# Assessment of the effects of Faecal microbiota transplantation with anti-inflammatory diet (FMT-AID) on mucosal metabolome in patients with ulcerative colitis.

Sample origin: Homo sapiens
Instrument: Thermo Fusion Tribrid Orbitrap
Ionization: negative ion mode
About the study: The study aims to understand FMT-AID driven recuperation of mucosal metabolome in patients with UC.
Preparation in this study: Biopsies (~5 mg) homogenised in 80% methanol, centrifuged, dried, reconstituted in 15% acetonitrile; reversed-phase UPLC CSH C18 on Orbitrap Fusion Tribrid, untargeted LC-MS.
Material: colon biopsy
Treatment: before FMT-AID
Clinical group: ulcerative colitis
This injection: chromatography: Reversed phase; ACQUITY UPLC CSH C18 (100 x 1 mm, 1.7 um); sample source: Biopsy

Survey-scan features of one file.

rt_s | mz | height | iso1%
603 | 468.2736 | 1.7e4 | -
603 | 687.5346 | 1.1e4 | -
605 | 523.3058 | 8.0e4 | 16
605 | 453.3334 | 7.7e4 | -
605 | 275.1654 | 7.7e4 | -
605 | 659.5041 | 6.2e4 | 38
605 | 253.0831 | 4.8e4 | -
605 | 505.3316 | 3.7e4 | -
605 | 264.0879 | 2.9e4 | -
605 | 435.2966 | 2.4e4 | -
605 | 303.2432 | 2.2e4 | -
605 | 303.1754 | 1.5e4 | -
605 | 480.1958 | 1.4e4 | -
605 | 130.9469 | 1.3e4 | -
606 | 271.1917 | 6.2e4 | -
606 | 367.1916 | 4.6e4 | -
606 | 480.3302 | 2.5e4 | -
606 | 134.8945 | 1.7e4 | -
606 | 480.3359 | 1.3e4 | -
606 | 187.1340 | 1.2e4 | -
606 | 130.9287 | 1.0e4 | -
608 | 277.1447 | 1.2e5 | 14
608 | 173.5380 | 6.3e4 | -
608 | 365.2698 | 5.8e4 | -
608 | 247.1705 | 5.1e4 | -
608 | 435.2754 | 5.0e4 | -
608 | 347.1996 | 4.8e4 | -
608 | 283.1916 | 2.9e4 | -
608 | 239.0675 | 2.8e4 | -
608 | 341.2335 | 2.4e4 | -
608 | 307.1915 | 2.1e4 | -
608 | 489.3178 | 1.9e4 | -
608 | 339.2099 | 1.7e4 | -
608 | 480.3261 | 1.7e4 | -
608 | 295.1917 | 1.5e4 | -
608 | 132.9483 | 1.4e4 | -
608 | 287.1058 | 1.2e4 | -
608 | 389.2545 | 9.9e3 | -
610 | 391.2704 | 1.2e5 | 22
610 | 645.3399 | 8.5e4 | -
